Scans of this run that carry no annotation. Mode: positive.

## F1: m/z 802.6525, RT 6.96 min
| mz | Relative intensity |
| ----- | ----- |
| 184.074 | 100 |
| 185.077 | 20 |
| 186.077 | 7 |
| 219.174 | 11 |
| 220.178 | 5 |
| 603.530 | 11 |
| 744.588 | 82 |
| 770.601 | 5 |
| 774.595 | 15 |
| 775.600 | 18 |

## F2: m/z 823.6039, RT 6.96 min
| mz | Relative intensity |
| ----- | ----- |
| 184.074 | 37 |
| 651.534 | 13 |
| 775.524 | 14 |
| 812.615 | 100 |
| 813.615 | 6 |

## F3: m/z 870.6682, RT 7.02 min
| mz | Relative intensity |
| ----- | ----- |
| 184.073 | 10 |
| 812.616 | 100 |
| 870.666 | 20 |

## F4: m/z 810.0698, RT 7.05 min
| mz | Relative intensity |
| ----- | ----- |
| 184.073 | 100 |
| 651.543 | 8 |
| 726.537 | 5 |
| 750.521 | 4 |
| 776.518 | 5 |
| 781.617 | 5 |
| 782.627 | 6 |
| 784.581 | 20 |
| 785.589 | 21 |
| 785.662 | 4 |

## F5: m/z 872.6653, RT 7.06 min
| mz | Relative intensity |
| ----- | ----- |
| 184.073 | 100 |
| 813.615 | 13 |
| 814.621 | 100 |

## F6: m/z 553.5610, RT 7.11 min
| mz | Relative intensity |
| ----- | ----- |
| 252.270 | 6 |
| 253.273 | 6 |
| 264.269 | 60 |
| 265.273 | 64 |
| 282.280 | 7 |
| 283.284 | 10 |
| 505.518 | 6 |
| 517.518 | 17 |
| 535.528 | 100 |

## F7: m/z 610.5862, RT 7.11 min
| mz | Relative intensity |
| ----- | ----- |
| 59.063 | 17 |
| 264.264 | 2 |
| 311.281 | 2 |
| 313.262 | 2 |
| 337.276 | 2 |
| 338.277 | 4 |
| 339.277 | 2 |
| 534.524 | 7 |
| 575.491 | 12 |
| 610.587 | 100 |

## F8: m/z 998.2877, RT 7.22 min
| mz | Relative intensity |
| ----- | ----- |
| 281.053 | 6 |
| 341.016 | 7 |
| 355.069 | 22 |
| 371.103 | 19 |
| 429.092 | 16 |
| 445.120 | 14 |
| 503.108 | 8 |
| 963.228 | 6 |
| 963.268 | 7 |
| 998.291 | 100 |

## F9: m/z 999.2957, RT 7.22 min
| mz | Relative intensity |
| ----- | ----- |
| 281.051 | 6 |
| 355.069 | 8 |
| 356.074 | 7 |
| 371.103 | 14 |
| 372.103 | 10 |
| 429.087 | 10 |
| 445.125 | 9 |
| 446.132 | 9 |
| 964.250 | 18 |
| 999.286 | 100 |

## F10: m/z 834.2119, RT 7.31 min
| mz | Relative intensity |
| ----- | ----- |
| 184.073 | 10 |
| 355.070 | 32 |
| 371.101 | 30 |
| 429.088 | 11 |
| 445.119 | 14 |
| 650.585 | 20 |
| 651.590 | 15 |
| 774.576 | 22 |
| 775.575 | 34 |
| 834.219 | 100 |

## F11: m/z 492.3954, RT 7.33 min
| mz | Relative intensity |
| ----- | ----- |
| 102.130 | 100 |
| 251.046 | 4 |
| 251.052 | 4 |
| 307.098 | 11 |
| 363.176 | 45 |
| 409.226 | 7 |
| 419.229 | 8 |
| 419.246 | 9 |
| 475.280 | 7 |
| 475.300 | 42 |

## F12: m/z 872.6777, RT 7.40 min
| mz | Relative intensity |
| ----- | ----- |
| 184.073 | 14 |
| 814.632 | 100 |

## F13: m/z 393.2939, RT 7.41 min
| mz | Relative intensity |
| ----- | ----- |
| 149.023 | 77 |
| 150.026 | 100 |
| 151.028 | 92 |
| 167.041 | 14 |
| 168.042 | 11 |
| 169.043 | 9 |
| 393.300 | 63 |

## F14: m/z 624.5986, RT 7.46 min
| mz | Relative intensity |
| ----- | ----- |
| 59.063 | 13 |
| 327.254 | 53 |
| 379.284 | 10 |
| 435.350 | 23 |
| 437.372 | 11 |
| 463.380 | 11 |
| 491.414 | 15 |
| 547.474 | 15 |
| 589.510 | 81 |
| 624.600 | 100 |

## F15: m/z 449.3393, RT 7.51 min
| mz | Relative intensity |
| ----- | ----- |
| 59.063 | 51 |
| 162.947 | 7 |
| 366.223 | 3 |
| 410.307 | 11 |
| 419.310 | 51 |
| 419.808 | 3 |
| 419.830 | 2 |
| 420.316 | 2 |
| 449.337 | 100 |

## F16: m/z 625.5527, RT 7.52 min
| mz | Relative intensity |
| ----- | ----- |
| 59.064 | 100 |
| 328.256 | 18 |
| 337.267 | 36 |
| 369.350 | 28 |
| 492.407 | 22 |
| 590.522 | 84 |
| 608.389 | 61 |

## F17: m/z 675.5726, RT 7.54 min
| mz | Relative intensity |
| ----- | ----- |
| 59.064 | 100 |
| 184.070 | 40 |
| 495.281 | 13 |
| 551.331 | 34 |
| 615.500 | 14 |

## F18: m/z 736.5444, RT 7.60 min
| mz | Relative intensity |
| ----- | ----- |
| 74.098 | 11 |
| 161.136 | 4 |
| 351.215 | 4 |
| 368.394 | 1 |
| 369.346 | 14 |
| 491.363 | 11 |
| 719.575 | 4 |
| 736.550 | 100 |

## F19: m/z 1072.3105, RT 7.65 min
| mz | Relative intensity |
| ----- | ----- |
| 281.052 | 6 |
| 341.019 | 6 |
| 355.071 | 16 |
| 371.103 | 20 |
| 429.093 | 10 |
| 445.125 | 9 |
| 503.102 | 7 |
| 519.143 | 2 |
| 1037.277 | 6 |
| 1072.312 | 100 |

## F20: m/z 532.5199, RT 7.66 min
| mz | Relative intensity |
| ----- | ----- |
| 89.061 | 8 |
| 115.022 | 9 |
| 133.088 | 5 |
| 143.017 | 19 |
| 151.096 | 45 |
| 329.213 | 25 |
| 347.317 | 5 |
| 515.353 | 10 |
| 515.413 | 100 |
| 515.523 | 8 |

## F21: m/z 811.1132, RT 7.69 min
| mz | Relative intensity |
| ----- | ----- |
| 184.074 | 9 |
| 626.585 | 11 |
| 627.586 | 64 |
| 750.581 | 11 |
| 751.581 | 100 |
| 752.590 | 10 |
| 808.061 | 4 |

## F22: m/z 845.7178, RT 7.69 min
| mz | Relative intensity |
| ----- | ----- |
| 184.073 | 18 |
| 787.669 | 100 |
| 845.718 | 20 |

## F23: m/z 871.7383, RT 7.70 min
| mz | Relative intensity |
| ----- | ----- |
| 184.073 | 18 |
| 811.654 | 5 |
| 813.683 | 100 |
| 871.740 | 17 |

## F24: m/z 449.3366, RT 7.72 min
| mz | Relative intensity |
| ----- | ----- |
| 59.063 | 81 |
| 449.339 | 100 |

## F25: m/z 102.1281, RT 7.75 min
| mz | Relative intensity |
| ----- | ----- |
| 58.067 | 5 |
| 60.048 | 44 |
| 60.085 | 28 |
| 74.099 | 3 |
| 102.130 | 100 |

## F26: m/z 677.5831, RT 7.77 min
| mz | Relative intensity |
| ----- | ----- |
| 59.064 | 14 |
| 579.534 | 100 |
| 677.578 | 97 |

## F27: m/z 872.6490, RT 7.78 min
| mz | Relative intensity |
| ----- | ----- |
| 184.073 | 15 |
| 813.581 | 10 |
| 813.691 | 7 |
| 814.688 | 100 |
| 872.652 | 51 |

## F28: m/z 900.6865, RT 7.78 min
| mz | Relative intensity |
| ----- | ----- |
| 184.074 | 10 |
| 717.609 | 1 |
| 813.682 | 22 |
| 841.604 | 6 |
| 842.663 | 4 |
| 900.677 | 100 |

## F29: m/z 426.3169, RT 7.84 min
| mz | Relative intensity |
| ----- | ----- |
| 88.112 | 11 |
| 100.109 | 2 |
| 100.116 | 9 |
| 162.947 | 36 |
| 240.023 | 7 |
| 368.126 | 4 |
| 417.315 | 18 |
| 426.316 | 100 |

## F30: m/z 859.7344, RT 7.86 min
| mz | Relative intensity |
| ----- | ----- |
| 184.073 | 19 |
| 801.683 | 100 |
| 859.734 | 22 |

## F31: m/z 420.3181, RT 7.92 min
| mz | Relative intensity |
| ----- | ----- |
| 118.921 | 4 |
| 149.032 | 10 |
| 162.946 | 15 |
| 184.074 | 3 |
| 250.256 | 6 |
| 325.037 | 36 |
| 334.173 | 6 |
| 403.151 | 21 |
| 411.309 | 28 |
| 420.320 | 100 |

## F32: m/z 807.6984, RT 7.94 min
| mz | Relative intensity |
| ----- | ----- |
| 184.073 | 2 |
| 387.289 | 1 |
| 388.292 | 2 |
| 421.327 | 1 |
| 594.607 | 1 |
| 624.623 | 6 |
| 666.589 | 2 |
| 748.490 | 1 |
| 748.618 | 19 |
| 807.687 | 100 |

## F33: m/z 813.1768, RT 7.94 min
| mz | Relative intensity |
| ----- | ----- |
| 184.074 | 100 |
| 640.622 | 7 |
| 764.559 | 9 |
| 764.585 | 14 |
| 765.602 | 17 |
| 794.686 | 9 |
| 801.681 | 48 |
| 802.685 | 60 |
| 811.113 | 10 |
| 813.181 | 49 |

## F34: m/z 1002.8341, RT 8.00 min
| mz | Relative intensity |
| ----- | ----- |
| 149.023 | 13 |
| 261.147 | 4 |
| 279.158 | 6 |
| 313.276 | 5 |
| 391.283 | 100 |
| 577.520 | 95 |
| 595.535 | 6 |
| 612.556 | 39 |
| 1002.833 | 17 |

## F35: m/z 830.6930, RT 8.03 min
| mz | Relative intensity |
| ----- | ----- |
| 184.073 | 13 |
| 185.076 | 2 |
| 595.474 | 2 |
| 650.643 | 2 |
| 668.660 | 7 |
| 731.484 | 2 |
| 770.544 | 2 |
| 774.541 | 7 |
| 795.656 | 7 |
| 830.700 | 100 |

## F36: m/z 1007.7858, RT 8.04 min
| mz | Relative intensity |
| ----- | ----- |
| 413.265 | 58 |
| 617.512 | 95 |
| 837.681 | 8 |
| 947.633 | 13 |
| 1007.780 | 100 |

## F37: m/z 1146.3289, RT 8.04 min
| mz | Relative intensity |
| ----- | ----- |
| 341.015 | 5 |
| 355.070 | 14 |
| 371.102 | 14 |
| 429.093 | 13 |
| 445.122 | 8 |
| 503.101 | 5 |
| 836.183 | 4 |
| 1111.258 | 5 |
| 1111.299 | 12 |
| 1146.325 | 100 |

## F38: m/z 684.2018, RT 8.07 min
| mz | Relative intensity |
| ----- | ----- |
| 147.065 | 1 |
| 207.034 | 2 |
| 221.085 | 4 |
| 267.001 | 3 |
| 281.052 | 3 |
| 341.018 | 19 |
| 355.073 | 12 |
| 400.987 | 2 |
| 429.091 | 27 |
| 684.202 | 100 |

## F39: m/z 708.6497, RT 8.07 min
| mz | Relative intensity |
| ----- | ----- |
| 88.077 | 2 |
| 88.114 | 47 |
| 551.323 | 2 |
| 603.597 | 3 |
| 607.391 | 4 |
| 621.605 | 2 |
| 663.450 | 6 |
| 667.230 | 2 |
| 690.515 | 2 |
| 708.652 | 100 |

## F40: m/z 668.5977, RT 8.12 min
| mz | Relative intensity |
| ----- | ----- |
| 252.264 | 2 |
| 264.274 | 2 |
| 282.275 | 2 |
| 300.291 | 3 |
| 318.306 | 1 |
| 368.393 | 2 |
| 369.354 | 2 |
| 632.627 | 4 |
| 650.641 | 26 |
| 668.598 | 100 |

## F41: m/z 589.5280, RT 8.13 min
| mz | Relative intensity |
| ----- | ----- |
| 59.062 | 27 |
| 589.526 | 100 |

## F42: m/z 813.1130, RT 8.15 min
| mz | Relative intensity |
| ----- | ----- |
| 184.075 | 100 |
| 185.074 | 16 |
| 650.650 | 14 |
| 787.582 | 37 |
| 788.660 | 12 |
| 795.655 | 13 |
| 808.599 | 13 |
| 809.587 | 13 |
| 809.663 | 41 |
| 810.611 | 22 |

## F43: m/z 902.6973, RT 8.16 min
| mz | Relative intensity |
| ----- | ----- |
| 184.073 | 10 |
| 719.613 | 1 |
| 815.697 | 18 |
| 843.610 | 4 |
| 844.678 | 1 |
| 867.706 | 1 |
| 902.694 | 100 |

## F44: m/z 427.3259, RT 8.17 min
| mz | Relative intensity |
| ----- | ----- |
| 118.921 | 3 |
| 136.934 | 1 |
| 162.946 | 16 |
| 185.121 | 3 |
| 222.027 | 8 |
| 264.266 | 11 |
| 295.213 | 5 |
| 406.339 | 2 |
| 418.323 | 32 |
| 427.327 | 100 |

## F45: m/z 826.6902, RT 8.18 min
| mz | Relative intensity |
| ----- | ----- |
| 184.074 | 31 |
| 654.609 | 10 |
| 778.611 | 26 |
| 815.701 | 100 |

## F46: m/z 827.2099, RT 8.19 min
| mz | Relative intensity |
| ----- | ----- |
| 184.074 | 36 |
| 654.618 | 12 |
| 655.624 | 11 |
| 778.606 | 31 |
| 779.612 | 23 |
| 815.698 | 93 |
| 816.697 | 100 |

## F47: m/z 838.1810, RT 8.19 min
| mz | Relative intensity |
| ----- | ----- |
| 654.614 | 58 |
| 655.621 | 20 |
| 778.609 | 100 |
| 779.614 | 44 |
| 838.180 | 24 |

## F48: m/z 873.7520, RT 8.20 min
| mz | Relative intensity |
| ----- | ----- |
| 184.074 | 14 |
| 786.600 | 4 |
| 815.700 | 100 |

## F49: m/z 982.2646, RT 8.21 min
| mz | Relative intensity |
| ----- | ----- |
| 281.052 | 4 |
| 341.018 | 6 |
| 355.069 | 16 |
| 371.101 | 20 |
| 429.088 | 9 |
| 445.123 | 14 |
| 503.107 | 3 |
| 519.135 | 3 |
| 900.679 | 3 |
| 982.260 | 100 |

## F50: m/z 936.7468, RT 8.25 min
| mz | Relative intensity |
| ----- | ----- |
| 184.074 | 7 |
| 851.693 | 15 |
| 878.698 | 100 |

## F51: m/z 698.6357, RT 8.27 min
| mz | Relative intensity |
| ----- | ----- |
| 88.113 | 100 |
| 282.281 | 16 |
| 369.351 | 66 |
| 370.362 | 50 |
| 371.362 | 30 |
| 383.320 | 7 |
| 400.335 | 12 |
| 583.551 | 21 |
| 663.539 | 13 |
| 663.561 | 35 |

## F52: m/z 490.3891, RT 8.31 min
| mz | Relative intensity |
| ----- | ----- |
| 83.088 | 8 |
| 100.114 | 61 |
| 149.018 | 3 |
| 279.161 | 7 |
| 473.278 | 3 |
| 490.387 | 100 |

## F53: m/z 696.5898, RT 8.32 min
| mz | Relative intensity |
| ----- | ----- |
| 100.111 | 6 |
| 369.354 | 27 |
| 381.310 | 6 |
| 511.242 | 7 |
| 579.528 | 8 |
| 581.542 | 79 |
| 623.373 | 6 |
| 655.317 | 27 |
| 679.434 | 17 |
| 696.581 | 100 |

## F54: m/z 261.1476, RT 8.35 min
| mz | Relative intensity |
| ----- | ----- |
| 98.975 | 100 |
| 140.000 | 14 |
| 141.005 | 35 |
| 141.039 | 26 |
| 158.997 | 37 |
| 159.997 | 56 |
| 160.035 | 25 |
| 201.028 | 42 |
| 201.065 | 28 |
| 261.150 | 24 |

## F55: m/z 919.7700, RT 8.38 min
| mz | Relative intensity |
| ----- | ----- |
| 59.064 | 2 |
| 778.595 | 2 |
| 818.640 | 3 |
| 834.609 | 2 |
| 834.681 | 10 |
| 834.728 | 3 |
| 837.679 | 20 |
| 859.596 | 3 |
| 860.609 | 5 |
| 919.762 | 100 |

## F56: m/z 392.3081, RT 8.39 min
| mz | Relative intensity |
| ----- | ----- |
| 149.023 | 100 |
| 150.026 | 54 |
| 167.033 | 10 |
| 168.037 | 7 |
| 280.163 | 7 |

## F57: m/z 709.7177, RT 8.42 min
| mz | Relative intensity |
| ----- | ----- |
| 88.113 | 36 |
| 264.268 | 4 |
| 586.596 | 2 |
| 604.598 | 20 |
| 622.612 | 8 |
| 709.716 | 100 |

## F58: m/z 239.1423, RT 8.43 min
| mz | Relative intensity |
| ----- | ----- |
| 85.043 | 15 |
| 105.034 | 38 |
| 110.024 | 22 |
| 112.038 | 17 |
| 155.041 | 15 |
| 155.050 | 15 |
| 163.074 | 100 |
| 170.082 | 43 |
| 197.093 | 64 |
| 197.147 | 46 |

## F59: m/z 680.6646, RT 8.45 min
| mz | Relative intensity |
| ----- | ----- |
| 59.063 | 15 |
| 381.302 | 18 |
| 383.315 | 48 |
| 407.316 | 37 |
| 435.349 | 13 |
| 547.474 | 14 |
| 575.504 | 40 |
| 607.395 | 10 |
| 663.453 | 30 |
| 680.665 | 100 |

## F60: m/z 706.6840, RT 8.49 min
| mz | Relative intensity |
| ----- | ----- |
| 59.064 | 11 |
| 409.329 | 25 |
| 411.347 | 12 |
| 435.346 | 9 |
| 463.382 | 8 |
| 489.391 | 21 |
| 517.422 | 11 |
| 519.441 | 12 |
| 689.574 | 7 |
| 706.677 | 100 |

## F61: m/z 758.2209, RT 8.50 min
| mz | Relative intensity |
| ----- | ----- |
| 147.065 | 2 |
| 221.085 | 4 |
| 281.051 | 21 |
| 326.966 | 2 |
| 341.018 | 9 |
| 355.069 | 7 |
| 415.035 | 6 |
| 429.088 | 11 |
| 503.107 | 16 |
| 758.220 | 100 |

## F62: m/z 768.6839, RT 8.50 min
| mz | Relative intensity |
| ----- | ----- |
| 88.113 | 20 |
| 184.070 | 1 |
| 282.279 | 3 |
| 308.299 | 1 |
| 369.350 | 1 |
| 389.308 | 3 |
| 579.535 | 1 |
| 627.534 | 1 |
| 768.684 | 100 |

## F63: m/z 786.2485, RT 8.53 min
| mz | Relative intensity |
| ----- | ----- |
| 184.074 | 25 |
| 185.076 | 1 |
| 339.283 | 6 |
| 438.964 | 1 |
| 448.367 | 1 |
| 670.603 | 2 |
| 728.562 | 4 |
| 786.260 | 100 |

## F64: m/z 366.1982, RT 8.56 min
| mz | Relative intensity |
| ----- | ----- |
| 88.114 | 33 |
| 201.048 | 5 |
| 223.107 | 10 |
| 279.094 | 100 |

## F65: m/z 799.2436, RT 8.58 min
| mz | Relative intensity |
| ----- | ----- |
| 59.065 | 15 |
| 149.026 | 7 |
| 184.076 | 11 |
| 391.289 | 26 |
| 799.251 | 100 |

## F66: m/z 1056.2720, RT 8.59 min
| mz | Relative intensity |
| ----- | ----- |
| 281.050 | 4 |
| 341.018 | 3 |
| 355.069 | 15 |
| 371.102 | 15 |
| 429.089 | 8 |
| 445.118 | 9 |
| 503.106 | 2 |
| 519.131 | 2 |
| 1052.897 | 1 |
| 1056.273 | 100 |

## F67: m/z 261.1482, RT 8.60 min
| mz | Relative intensity |
| ----- | ----- |
| 98.978 | 100 |
| 99.981 | 6 |
| 140.003 | 13 |
| 141.004 | 36 |
| 141.038 | 20 |
| 158.994 | 11 |
| 159.995 | 27 |
| 201.056 | 8 |
| 201.062 | 43 |
| 201.100 | 12 |

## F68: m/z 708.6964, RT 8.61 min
| mz | Relative intensity |
| ----- | ----- |
| 59.063 | 13 |
| 386.348 | 15 |
| 387.339 | 10 |
| 603.521 | 14 |
| 663.445 | 17 |
| 663.647 | 9 |
| 673.574 | 13 |
| 691.452 | 11 |
| 691.577 | 16 |
| 708.691 | 100 |

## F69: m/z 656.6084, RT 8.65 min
| mz | Relative intensity |
| ----- | ----- |
| 383.316 | 8 |
| 411.347 | 19 |
| 439.379 | 100 |
| 467.411 | 22 |
| 495.443 | 6 |

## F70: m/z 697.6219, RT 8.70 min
| mz | Relative intensity |
| ----- | ----- |
| 293.211 | 13 |
| 294.214 | 8 |
| 311.224 | 8 |
| 312.227 | 6 |
| 369.351 | 65 |
| 370.355 | 100 |
| 582.545 | 4 |
| 680.568 | 21 |

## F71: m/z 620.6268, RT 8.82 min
| mz | Relative intensity |
| ----- | ----- |
| 254.286 | 2 |
| 266.285 | 19 |
| 284.294 | 3 |
| 354.371 | 10 |
| 414.270 | 2 |
| 533.349 | 6 |
| 602.621 | 18 |
| 603.396 | 6 |
| 603.612 | 2 |
| 620.634 | 100 |

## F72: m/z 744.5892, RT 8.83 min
| mz | Relative intensity |
| ----- | ----- |
| 184.074 | 16 |
| 197.079 | 76 |
| 445.327 | 14 |
| 471.360 | 17 |
| 473.374 | 12 |
| 499.384 | 36 |
| 521.457 | 100 |
| 527.410 | 12 |
| 603.539 | 46 |
| 727.574 | 77 |

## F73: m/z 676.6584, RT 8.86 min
| mz | Relative intensity |
| ----- | ----- |
| 264.270 | 22 |
| 292.301 | 14 |
| 640.637 | 11 |
| 658.647 | 100 |
| 672.639 | 6 |
| 676.652 | 65 |

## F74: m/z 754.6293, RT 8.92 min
| mz | Relative intensity |
| ----- | ----- |
| 523.465 | 10 |
| 669.516 | 8 |
| 672.624 | 100 |
| 672.675 | 4 |
| 712.373 | 7 |
| 713.387 | 87 |

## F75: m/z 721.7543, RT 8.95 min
| mz | Relative intensity |
| ----- | ----- |
| 59.064 | 2 |
| 88.114 | 33 |
| 369.352 | 6 |
| 370.357 | 8 |
| 397.279 | 6 |
| 576.504 | 3 |
| 580.539 | 3 |
| 634.651 | 16 |
| 686.605 | 2 |
| 721.753 | 100 |

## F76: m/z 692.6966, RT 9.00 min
| mz | Relative intensity |
| ----- | ----- |
| 59.064 | 9 |
| 264.171 | 5 |
| 337.279 | 5 |
| 369.355 | 9 |
| 393.339 | 4 |
| 577.529 | 4 |
| 601.506 | 6 |
| 657.580 | 14 |
| 674.653 | 8 |
| 692.702 | 100 |

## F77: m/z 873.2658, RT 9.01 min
| mz | Relative intensity |
| ----- | ----- |
| 59.064 | 6 |
| 184.075 | 4 |
| 577.537 | 2 |
| 599.506 | 2 |
| 786.605 | 12 |
| 786.632 | 5 |
| 855.730 | 18 |
| 856.692 | 3 |
| 856.736 | 4 |
| 873.266 | 100 |

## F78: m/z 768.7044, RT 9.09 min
| mz | Relative intensity |
| ----- | ----- |
| 88.114 | 4 |
| 102.130 | 27 |
| 184.075 | 7 |
| 341.304 | 2 |
| 579.537 | 3 |
| 627.521 | 2 |
| 627.544 | 4 |
| 681.561 | 6 |
| 686.643 | 26 |
| 768.700 | 100 |

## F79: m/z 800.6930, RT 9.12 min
| mz | Relative intensity |
| ----- | ----- |
| 88.113 | 16 |
| 149.022 | 2 |
| 184.074 | 3 |
| 263.255 | 2 |
| 392.286 | 3 |
| 393.297 | 4 |
| 715.584 | 13 |
| 782.547 | 2 |
| 782.725 | 9 |
| 800.689 | 100 |

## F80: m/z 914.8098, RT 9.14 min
| mz | Relative intensity |
| ----- | ----- |
| 597.487 | 12 |
| 599.502 | 4 |
| 601.518 | 4 |
| 603.533 | 8 |
| 879.742 | 100 |

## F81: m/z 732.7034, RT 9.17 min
| mz | Relative intensity |
| ----- | ----- |
| 88.114 | 14 |
| 184.074 | 4 |
| 369.351 | 6 |
| 370.359 | 3 |
| 547.318 | 3 |
| 672.584 | 7 |
| 680.593 | 3 |
| 696.592 | 4 |
| 697.616 | 6 |
| 732.699 | 100 |

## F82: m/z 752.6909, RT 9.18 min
| mz | Relative intensity |
| ----- | ----- |
| 59.063 | 2 |
| 74.098 | 1 |
| 88.078 | 1 |
| 88.113 | 25 |
| 361.270 | 1 |
| 365.152 | 2 |
| 369.350 | 1 |
| 711.392 | 1 |
| 752.685 | 100 |

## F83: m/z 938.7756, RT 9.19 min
| mz | Relative intensity |
| ----- | ----- |
| 285.222 | 5 |
| 575.502 | 9 |
| 577.518 | 20 |
| 601.518 | 34 |
| 603.534 | 14 |
| 621.484 | 13 |
| 623.502 | 7 |
| 903.743 | 100 |
| 938.778 | 79 |

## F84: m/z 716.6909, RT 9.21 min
| mz | Relative intensity |
| ----- | ----- |
| 59.064 | 24 |
| 711.565 | 1 |
| 716.690 | 100 |

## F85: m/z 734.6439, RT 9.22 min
| mz | Relative intensity |
| ----- | ----- |
| 184.070 | 6 |
| 365.204 | 2 |
| 369.352 | 24 |
| 461.362 | 9 |
| 551.502 | 35 |
| 609.255 | 3 |
| 699.384 | 3 |
| 699.599 | 2 |
| 699.618 | 5 |
| 734.636 | 100 |

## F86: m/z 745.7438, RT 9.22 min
| mz | Relative intensity |
| ----- | ----- |
| 88.113 | 78 |
| 687.572 | 14 |
| 745.743 | 100 |

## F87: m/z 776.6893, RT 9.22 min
| mz | Relative intensity |
| ----- | ----- |
| 88.114 | 61 |
| 369.361 | 18 |
| 478.393 | 17 |
| 575.489 | 41 |
| 577.516 | 100 |
| 640.632 | 54 |
| 658.638 | 14 |
| 675.666 | 23 |
| 716.552 | 13 |
| 759.647 | 19 |

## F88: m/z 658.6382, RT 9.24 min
| mz | Relative intensity |
| ----- | ----- |
| 360.353 | 18 |
| 640.628 | 100 |
| 658.644 | 14 |

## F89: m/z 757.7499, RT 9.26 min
| mz | Relative intensity |
| ----- | ----- |
| 100.114 | 18 |
| 184.073 | 5 |
| 282.280 | 5 |
| 337.242 | 19 |
| 338.249 | 16 |
| 416.317 | 5 |
| 503.111 | 8 |
| 669.561 | 5 |
| 697.587 | 46 |
| 757.747 | 100 |

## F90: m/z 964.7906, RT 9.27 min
| mz | Relative intensity |
| ----- | ----- |
| 309.222 | 3 |
| 601.519 | 14 |
| 603.528 | 38 |
| 627.534 | 6 |
| 645.483 | 3 |
| 647.503 | 7 |
| 649.523 | 2 |
| 929.757 | 53 |
| 964.784 | 100 |

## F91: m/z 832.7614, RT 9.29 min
| mz | Relative intensity |
| ----- | ----- |
| 88.114 | 75 |
| 521.456 | 24 |
| 547.473 | 12 |
| 573.487 | 28 |
| 575.502 | 23 |
| 601.519 | 100 |
| 815.678 | 11 |

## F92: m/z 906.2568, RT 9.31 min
| mz | Relative intensity |
| ----- | ----- |
| 221.085 | 5 |
| 281.051 | 5 |
| 295.104 | 2 |
| 341.020 | 6 |
| 355.070 | 14 |
| 415.038 | 2 |
| 429.089 | 21 |
| 503.108 | 2 |
| 889.232 | 1 |
| 906.258 | 100 |

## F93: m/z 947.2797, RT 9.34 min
| mz | Relative intensity |
| ----- | ----- |
| 59.064 | 4 |
| 604.528 | 1 |
| 663.499 | 1 |
| 664.511 | 1 |
| 690.518 | 1 |
| 883.743 | 1 |
| 943.758 | 1 |
| 947.286 | 100 |

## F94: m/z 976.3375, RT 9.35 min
| mz | Relative intensity |
| ----- | ----- |
| 88.113 | 22 |
| 102.130 | 2 |
| 599.521 | 3 |
| 643.473 | 8 |
| 894.694 | 14 |
| 894.731 | 8 |
| 911.478 | 4 |
| 967.160 | 1 |
| 976.338 | 100 |

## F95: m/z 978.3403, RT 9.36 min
| mz | Relative intensity |
| ----- | ----- |
| 88.113 | 55 |
| 575.505 | 8 |
| 893.714 | 32 |
| 893.735 | 8 |
| 900.124 | 9 |
| 918.546 | 7 |
| 920.735 | 32 |
| 943.768 | 15 |
| 961.740 | 17 |
| 978.335 | 100 |

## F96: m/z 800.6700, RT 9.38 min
| mz | Relative intensity |
| ----- | ----- |
| 264.270 | 20 |
| 502.497 | 20 |
| 718.601 | 7 |
| 782.739 | 100 |
| 800.675 | 28 |

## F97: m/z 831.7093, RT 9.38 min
| mz | Relative intensity |
| ----- | ----- |
| 281.063 | 68 |
| 321.249 | 32 |
| 577.532 | 33 |
| 603.541 | 44 |
| 604.535 | 100 |
| 724.358 | 49 |
| 746.700 | 62 |
| 786.740 | 51 |
| 814.656 | 97 |
| 814.693 | 64 |

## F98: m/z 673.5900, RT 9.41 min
| mz | Relative intensity |
| ----- | ----- |
| 135.118 | 4 |
| 189.162 | 6 |
| 215.182 | 5 |
| 247.235 | 6 |
| 305.252 | 8 |
| 367.331 | 13 |
| 367.351 | 8 |
| 369.351 | 88 |
| 655.625 | 5 |
| 673.598 | 100 |

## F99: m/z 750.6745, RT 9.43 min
| mz | Relative intensity |
| ----- | ----- |
| 88.113 | 21 |
| 451.380 | 2 |
| 453.396 | 2 |
| 477.394 | 4 |
| 479.408 | 2 |
| 493.421 | 2 |
| 549.489 | 7 |
| 563.507 | 1 |
| 575.507 | 1 |
| 750.671 | 100 |

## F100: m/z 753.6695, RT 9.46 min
| mz | Relative intensity |
| ----- | ----- |
| 59.063 | 7 |
| 88.112 | 3 |
| 369.348 | 2 |
| 370.352 | 2 |
| 496.308 | 1 |
| 550.480 | 1 |
| 552.504 | 2 |
| 570.507 | 2 |
| 694.499 | 2 |
| 753.666 | 100 |

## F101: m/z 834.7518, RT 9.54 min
| mz | Relative intensity |
| ----- | ----- |
| 88.114 | 31 |
| 521.456 | 2 |
| 523.468 | 2 |
| 547.472 | 4 |
| 549.492 | 9 |
| 575.503 | 25 |
| 577.520 | 6 |
| 603.534 | 15 |
| 817.692 | 3 |
| 834.748 | 100 |

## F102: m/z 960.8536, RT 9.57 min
| mz | Relative intensity |
| ----- | ----- |
| 88.114 | 6 |
| 623.500 | 1 |
| 625.508 | 1 |
| 647.503 | 2 |
| 649.519 | 10 |
| 796.653 | 2 |
| 925.796 | 3 |
| 943.740 | 3 |
| 943.810 | 2 |
| 960.845 | 100 |

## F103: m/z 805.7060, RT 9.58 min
| mz | Relative intensity |
| ----- | ----- |
| 59.063 | 100 |
| 143.154 | 29 |
| 414.274 | 21 |
| 523.372 | 20 |
| 527.400 | 20 |
| 577.518 | 25 |
| 599.495 | 29 |
| 723.636 | 38 |
| 787.754 | 20 |
| 787.784 | 25 |

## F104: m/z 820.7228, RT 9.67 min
| mz | Relative intensity |
| ----- | ----- |
| 521.448 | 5 |
| 522.453 | 5 |
| 523.458 | 4 |
| 525.468 | 4 |
| 601.490 | 6 |
| 743.612 | 4 |
| 743.633 | 4 |
| 785.677 | 4 |
| 803.684 | 15 |
| 820.717 | 100 |

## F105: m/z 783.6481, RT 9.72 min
| mz | Relative intensity |
| ----- | ----- |
| 59.064 | 1 |
| 184.075 | 3 |
| 185.073 | 1 |
| 467.409 | 1 |
| 495.436 | 1 |
| 523.471 | 1 |
| 583.467 | 1 |
| 600.510 | 1 |
| 783.638 | 100 |

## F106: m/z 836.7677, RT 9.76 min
| mz | Relative intensity |
| ----- | ----- |
| 88.114 | 39 |
| 549.485 | 10 |
| 575.507 | 2 |
| 577.519 | 34 |
| 605.547 | 2 |
| 836.764 | 100 |

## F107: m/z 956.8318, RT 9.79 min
| mz | Relative intensity |
| ----- | ----- |
| 88.113 | 7 |
| 619.578 | 4 |
| 623.502 | 6 |
| 635.499 | 5 |
| 637.519 | 4 |
| 798.664 | 18 |
| 874.696 | 100 |
| 898.689 | 12 |
| 939.754 | 5 |

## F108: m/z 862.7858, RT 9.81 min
| mz | Relative intensity |
| ----- | ----- |
| 88.114 | 36 |
| 547.475 | 1 |
| 549.488 | 5 |
| 575.503 | 26 |
| 577.513 | 7 |
| 603.533 | 15 |
| 845.726 | 2 |
| 862.778 | 100 |

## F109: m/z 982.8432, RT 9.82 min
| mz | Relative intensity |
| ----- | ----- |
| 824.676 | 6 |
| 897.687 | 7 |
| 900.708 | 100 |
| 924.714 | 8 |
| 965.733 | 9 |

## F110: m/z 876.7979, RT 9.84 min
| mz | Relative intensity |
| ----- | ----- |
| 102.128 | 32 |
| 575.502 | 1 |
| 577.514 | 1 |
| 876.793 | 100 |

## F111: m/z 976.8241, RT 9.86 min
| mz | Relative intensity |
| ----- | ----- |
| 88.115 | 5 |
| 100.113 | 8 |
| 598.484 | 2 |
| 598.515 | 2 |
| 671.512 | 2 |
| 823.685 | 2 |
| 875.686 | 2 |
| 916.672 | 2 |
| 941.865 | 3 |
| 976.828 | 100 |

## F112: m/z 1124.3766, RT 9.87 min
| mz | Relative intensity |
| ----- | ----- |
| 88.113 | 19 |
| 823.655 | 7 |
| 1124.379 | 100 |

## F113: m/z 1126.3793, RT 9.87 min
| mz | Relative intensity |
| ----- | ----- |
| 88.114 | 25 |
| 89.115 | 4 |
| 184.070 | 2 |
| 220.173 | 2 |
| 874.717 | 4 |
| 1001.479 | 4 |
| 1126.364 | 100 |

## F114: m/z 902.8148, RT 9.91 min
| mz | Relative intensity |
| ----- | ----- |
| 74.098 | 2 |
| 102.128 | 23 |
| 575.498 | 2 |
| 577.520 | 1 |
| 601.516 | 1 |
| 885.701 | 5 |
| 902.807 | 100 |

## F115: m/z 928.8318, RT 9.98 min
| mz | Relative intensity |
| ----- | ----- |
| 74.099 | 2 |
| 88.114 | 3 |
| 102.129 | 20 |
| 593.249 | 1 |
| 647.492 | 1 |
| 648.629 | 2 |
| 910.856 | 1 |
| 911.735 | 2 |
| 925.788 | 2 |
| 928.822 | 100 |

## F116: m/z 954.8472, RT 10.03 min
| mz | Relative intensity |
| ----- | ----- |
| 102.128 | 28 |
| 371.100 | 1 |
| 847.551 | 2 |
| 925.729 | 2 |
| 954.840 | 100 |

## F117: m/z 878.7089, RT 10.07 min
| mz | Relative intensity |
| ----- | ----- |
| 74.098 | 1 |
| 102.129 | 16 |
| 576.517 | 1 |
| 577.513 | 1 |
| 598.482 | 1 |
| 598.597 | 1 |
| 860.821 | 1 |
| 861.691 | 1 |
| 878.718 | 100 |

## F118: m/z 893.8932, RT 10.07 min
| mz | Relative intensity |
| ----- | ----- |
| 88.114 | 100 |
| 89.116 | 34 |
| 577.519 | 13 |
| 578.517 | 11 |
| 579.524 | 10 |
| 605.548 | 9 |
| 825.691 | 12 |
| 828.651 | 16 |
| 858.700 | 14 |
| 876.765 | 17 |

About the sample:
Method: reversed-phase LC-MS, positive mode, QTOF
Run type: pooled QC
Data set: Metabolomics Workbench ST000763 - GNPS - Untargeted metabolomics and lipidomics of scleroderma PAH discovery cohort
